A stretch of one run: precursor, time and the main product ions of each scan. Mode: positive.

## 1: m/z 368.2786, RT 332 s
99.0454=100.00
100.0368=6.57
109.0317=5.16
109.0676=5.24
110.9696=5.16
111.0672=6.10
115.0556=7.12
126.0213=5.32
133.0999=8.76
137.0587=6.96
137.0974=6.65
145.1001=9.15
159.0224=5.94
181.0871=8.44
189.0928=5.16
213.0403=7.98
219.1769=6.10
251.1070=5.32
253.0831=6.34
309.2032=33.23
310.2180=9.85
368.2769=15.48

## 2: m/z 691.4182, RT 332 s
119.0829=1.28
126.0928=1.35
135.0780=1.89
139.1297=1.42
156.0719=1.42
161.0987=1.83
216.0945=1.47
319.2149=1.91
341.2051=2.14
355.1818=1.75
356.1874=1.37
357.1214=1.68
357.2019=100.00
358.2059=26.07
359.1438=1.37
359.2166=59.08
360.2187=8.02
361.2354=1.98
366.2007=1.27
375.1812=2.82
407.2020=1.60
540.0010=1.38

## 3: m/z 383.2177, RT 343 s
107.0779=6.60
137.0517=7.11
138.0938=7.94
145.1082=8.87
150.9720=7.11
163.1177=7.32
170.0994=8.97
175.1508=13.10
187.1444=13.29
189.1666=7.42
193.1075=10.31
195.0727=7.84
199.1520=9.80
209.1381=7.84
214.1636=9.80
217.1186=6.91
225.1599=10.10
230.1867=11.03
264.8893=7.11
271.1292=20.41
325.2159=16.70
383.2208=100.00

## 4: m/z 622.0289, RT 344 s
269.9360=0.65
287.9487=0.71
289.9425=1.15
291.9378=0.73
331.9540=1.90
333.9475=0.62
351.9605=1.36
352.9411=0.61
373.9648=0.78
393.9706=3.33
395.9630=0.73
413.9752=2.62
415.9734=2.29
455.9864=3.35
457.9828=1.07
475.9931=3.37
477.9903=6.51
478.9829=0.79
540.0059=16.42
541.0105=1.84
558.0159=5.14
622.0287=100.00

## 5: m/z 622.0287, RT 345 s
287.9460=0.84
289.9427=1.33
290.9270=0.71
291.9386=0.77
329.9558=0.68
331.9533=2.01
333.9514=0.71
351.9595=1.74
373.9648=0.67
393.9687=4.14
395.9622=0.77
413.9765=2.57
415.9716=2.66
455.9863=4.19
457.9842=1.24
475.9931=4.22
477.9886=6.97
478.9893=0.70
540.0054=16.24
541.0077=1.88
558.0149=5.27
622.0290=100.00

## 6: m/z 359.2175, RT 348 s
117.0693=10.41
118.0654=7.51
129.0683=8.23
131.0853=9.42
133.1031=9.42
141.0697=11.86
143.0853=12.32
144.0846=8.63
145.0635=16.33
145.0987=15.75
147.0811=12.32
155.0829=8.63
157.0995=10.61
159.0799=14.56
161.0969=7.84
173.0951=9.48
181.0989=12.45
209.1310=9.16
211.1513=9.09
215.1414=8.63
357.2072=7.78
359.2178=100.00

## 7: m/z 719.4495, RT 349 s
205.0834=1.29
231.1002=1.19
261.1073=1.43
357.2039=2.43
359.2174=37.48
360.2207=8.80
361.2334=3.60
381.2016=5.69
382.2019=1.26
383.2174=100.00
384.2210=20.65
385.2323=13.65
386.2030=1.15
386.2321=1.86

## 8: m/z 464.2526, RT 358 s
109.0635=1.28
121.1001=2.57
175.1117=1.88
192.1359=1.32
193.1234=1.58
215.1030=1.06
328.1872=7.36
428.2764=100.00
429.2821=31.30
430.2819=2.89
464.2499=15.95

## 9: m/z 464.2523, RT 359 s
117.0700=5.83
130.0811=4.91
161.1271=5.26
164.1087=5.05
183.1200=7.09
184.0763=5.19
187.1004=4.70
189.0976=4.70
189.1289=6.18
192.1408=5.97
241.1672=4.49
293.2805=4.56
297.0978=4.42
328.1804=8.28
328.2055=6.46
329.1896=6.11
356.1736=5.55
366.3341=5.12
375.2443=4.56
428.2772=100.00
429.2773=19.79
464.2488=21.83

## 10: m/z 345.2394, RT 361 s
105.0713=3.75
109.1024=4.57
121.0994=3.41
128.0674=3.21
135.0798=3.37
145.1025=6.96
147.1205=3.91
149.0238=100.00
150.0266=10.25
151.1149=2.90
157.1051=3.13
163.1426=2.75
167.0291=2.78
169.0932=2.71
185.1334=5.49
190.0375=3.29
211.1472=3.02
245.0756=10.79
259.1124=2.94
289.1450=2.71
303.0837=82.28
304.0865=23.17

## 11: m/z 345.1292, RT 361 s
95.0859=1.57
105.0687=2.42
116.0620=1.75
117.0716=1.79
121.0321=2.50
131.0828=1.65
133.1053=1.79
149.0231=100.00
150.0261=8.03
171.1156=2.06
185.0872=1.72
190.0539=1.79
190.9534=1.59
245.0758=9.91
247.0289=1.69
289.0645=2.32
298.1815=1.59
303.0827=82.23
304.0852=10.81
305.0869=2.34
342.2371=1.59
345.1284=26.95

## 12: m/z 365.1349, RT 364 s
105.0705=10.72
107.0829=8.52
108.0130=5.06
119.0846=7.39
123.0840=8.19
126.0039=8.65
126.0230=6.79
128.0164=11.79
135.1204=5.66
149.1310=5.19
155.0879=8.19
157.0994=7.06
161.0600=4.86
169.0993=5.79
185.0977=6.06
191.1055=10.12
191.1406=12.65
193.1528=5.93
201.1339=5.33
221.1171=5.59
347.2622=5.06
365.1370=100.00

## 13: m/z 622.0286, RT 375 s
269.9353=0.67
287.9485=0.65
289.9422=0.80
290.9278=0.72
291.9410=0.62
292.9245=0.63
331.9528=1.75
351.9585=1.50
353.9566=0.77
393.9689=3.19
413.9776=2.48
415.9710=2.19
455.9838=3.20
457.9838=0.98
475.9921=3.89
477.9880=5.77
478.9862=0.97
540.0055=14.73
541.0056=1.67
558.0169=5.27
559.0156=0.66
622.0288=100.00

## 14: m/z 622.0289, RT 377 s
125.9912=0.70
269.9364=0.55
289.9407=0.99
311.9449=0.61
331.9519=1.42
333.9495=0.60
351.9606=0.96
352.9457=0.57
353.9525=0.74
393.9696=3.91
395.9636=0.84
413.9748=2.28
415.9702=1.91
455.9881=3.12
457.9831=0.85
475.9940=3.84
477.9889=5.74
540.0066=15.03
541.0089=1.58
558.0182=5.57
559.0145=0.62
622.0291=100.00

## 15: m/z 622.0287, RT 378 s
245.9364=0.60
287.9483=0.84
289.9430=1.08
329.9576=0.69
331.9532=1.70
333.9490=0.70
351.9569=1.16
353.9538=0.96
393.9692=3.45
395.9641=0.57
413.9762=2.61
415.9733=1.72
416.9591=0.57
455.9867=3.36
457.9828=1.28
475.9936=3.13
477.9892=6.13
478.9935=0.83
540.0056=14.56
541.0081=1.82
558.0184=4.82
622.0290=100.00

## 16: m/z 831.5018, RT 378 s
307.2014=1.95
367.2228=100.00
368.2263=22.91
369.2292=2.74
427.2439=45.70
428.2474=10.72
429.2498=1.75

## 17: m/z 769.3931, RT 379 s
107.0890=1.22
243.0974=1.91
307.2021=3.22
363.1900=2.16
363.2527=1.05
365.1345=100.00
365.2037=2.47
366.1388=24.94
367.1418=4.70
367.2235=75.93
368.2260=19.02
369.2334=2.26
427.2458=14.86
428.2449=4.67

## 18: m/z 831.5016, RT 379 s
307.2022=2.14
367.2228=100.00
368.2262=21.52
369.2326=3.31
394.3286=1.13
427.2437=31.88
428.2477=7.63
429.2545=1.11

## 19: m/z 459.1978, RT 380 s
159.0818=5.14
175.0394=3.75
177.1251=3.70
201.0861=4.05
201.1291=4.21
213.1596=4.48
229.1588=7.78
241.1597=3.73
257.1527=21.83
275.1603=12.11
285.1446=3.75
299.1618=9.06
303.1552=39.43
304.1617=7.90
321.1675=48.27
322.1674=10.93
343.1460=9.29
385.1674=8.21
399.1756=65.19
400.1827=11.13
417.1909=9.54
459.1975=100.00

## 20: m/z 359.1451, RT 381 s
95.0868=1.42
105.0339=2.60
105.0743=1.02
109.0688=1.43
119.0873=1.06
120.0916=0.95
124.0818=0.90
138.1293=0.83
143.0827=2.41
145.0955=1.16
149.0222=9.80
150.0201=0.82
151.0810=1.23
169.1028=1.33
171.0023=0.86
206.1111=0.95
245.0740=1.72
247.0190=1.04
303.0828=20.76
303.1677=0.84
304.0860=3.96
359.1443=100.00

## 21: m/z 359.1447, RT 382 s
121.0272=0.92
122.0365=0.62
132.9784=0.51
149.0234=14.58
150.0266=1.38
155.0672=0.84
171.0106=0.63
245.0756=2.13
255.0175=0.65
261.0367=0.65
271.0892=0.69
279.0513=0.59
297.0584=1.07
303.0815=19.47
304.0851=4.45
315.0735=0.61
359.1448=100.00

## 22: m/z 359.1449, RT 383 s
100.1137=1.61
105.0318=1.57
107.0550=1.42
121.0307=1.60
132.0564=1.16
135.1160=1.13
145.0667=1.83
145.1048=1.69
149.0215=22.62
150.0260=1.75
163.0766=1.17
178.0762=1.27
180.0902=1.24
188.1396=1.28
206.9840=1.16
208.1233=1.57
245.0819=2.25
247.0147=1.16
301.1449=4.04
303.0845=22.66
304.0870=2.80
359.1457=100.00

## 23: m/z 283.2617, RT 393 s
98.9730=35.38
105.0649=40.23
107.0907=100.00
110.1063=53.66
117.0698=60.99
129.0501=34.16
135.0791=37.79
135.1203=32.93
137.0921=32.93
145.1006=39.62
147.1162=44.51
170.0737=40.84
174.9890=38.40
177.1632=43.90
183.1556=40.23
188.1516=42.68
191.1736=40.23
206.9653=32.32
225.1616=35.38
227.1785=37.79
252.9229=32.93
278.1061=34.77

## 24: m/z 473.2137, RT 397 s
137.1318=7.66
173.1291=11.11
187.0748=9.31
213.1606=6.91
217.1584=6.48
229.1559=13.75
239.1411=5.72
257.1540=24.39
275.1630=14.10
285.1469=15.97
299.1628=12.23
303.1567=50.34
304.1573=16.91
321.1694=56.01
343.1541=10.54
399.1764=90.09
400.1766=32.84
401.1763=6.04
417.1849=7.84
418.1894=6.84
455.2899=6.22
473.2117=100.00

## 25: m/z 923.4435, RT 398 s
184.0622=10.06
258.0955=9.40
259.0544=9.56
303.1535=18.63
305.2087=23.16
321.1553=14.60
349.2673=26.00
355.3206=10.40
395.1587=9.73
399.1781=11.74
399.2523=17.27
453.2246=21.65
464.2589=10.90
469.3219=11.07
473.1650=15.27
473.2120=100.00
474.2207=34.55
489.3201=13.09
543.1503=11.07
555.3224=11.07
678.0004=10.23
921.8395=9.73

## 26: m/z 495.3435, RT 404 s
107.0864=0.59
119.0910=0.84
147.0811=0.90
150.0658=3.39
161.0891=0.55
168.0795=13.87
169.0818=0.82
173.0706=0.51
184.0755=0.65
295.1917=0.54
329.2047=0.89
330.2294=0.73
347.2242=0.54
451.2581=0.57
476.3819=2.05
477.3968=0.82
492.3840=0.52
493.3740=0.56
495.3432=100.00

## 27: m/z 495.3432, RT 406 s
121.0921=2.68
130.9967=3.34
149.1199=2.47
150.0657=19.35
159.1149=3.38
168.0309=2.51
168.0780=100.00
169.0771=3.21
172.0188=3.17
197.1299=2.68
203.1058=4.65
215.0908=2.88
224.1032=4.94
229.0821=2.51
319.2200=2.80
363.1783=2.39
391.2566=3.01
438.2865=2.68
476.3154=3.29
476.3786=6.09
493.3904=3.29
495.3414=69.92

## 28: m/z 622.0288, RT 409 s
125.9919=0.85
248.9794=0.86
287.9444=1.12
289.9437=1.21
329.9550=0.85
331.9517=2.08
351.9590=1.25
352.9430=0.88
353.9540=0.93
373.9665=0.82
393.9690=4.14
413.9748=3.05
415.9712=2.61
455.9858=3.79
457.9824=1.01
475.9913=4.19
477.9883=6.90
540.0053=16.44
541.0099=1.72
558.0161=5.88
559.0134=0.81
622.0289=100.00

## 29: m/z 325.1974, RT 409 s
95.0876=16.99
105.0682=18.08
109.0998=31.47
123.1153=27.86
127.1085=13.56
135.1185=23.14
147.1129=23.14
149.1303=41.94
163.0262=12.30
181.0857=13.02
186.2220=78.66
187.2220=13.56
191.0495=12.12
205.1934=34.18
213.0871=11.03
219.1740=11.76
225.0702=11.76
240.0854=12.30
247.0779=11.03
263.0786=11.76
306.2373=11.57
325.1949=100.00

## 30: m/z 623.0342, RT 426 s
125.9918=5.79
287.9486=4.93
289.9423=12.45
331.9536=12.24
333.9454=6.32
351.9598=8.61
352.9325=4.70
353.9519=5.16
393.9692=24.12
395.9654=6.51
413.9742=16.59
415.9695=14.29
455.9869=19.83
457.9857=6.80
475.9903=22.60
477.9891=40.80
478.9878=6.33
540.0030=100.00
541.0072=9.81
558.0133=29.17
559.0175=4.84
623.0295=95.25

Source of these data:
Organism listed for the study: Coral
Instrument: Q Exactive
Dataset: Coral Organelles
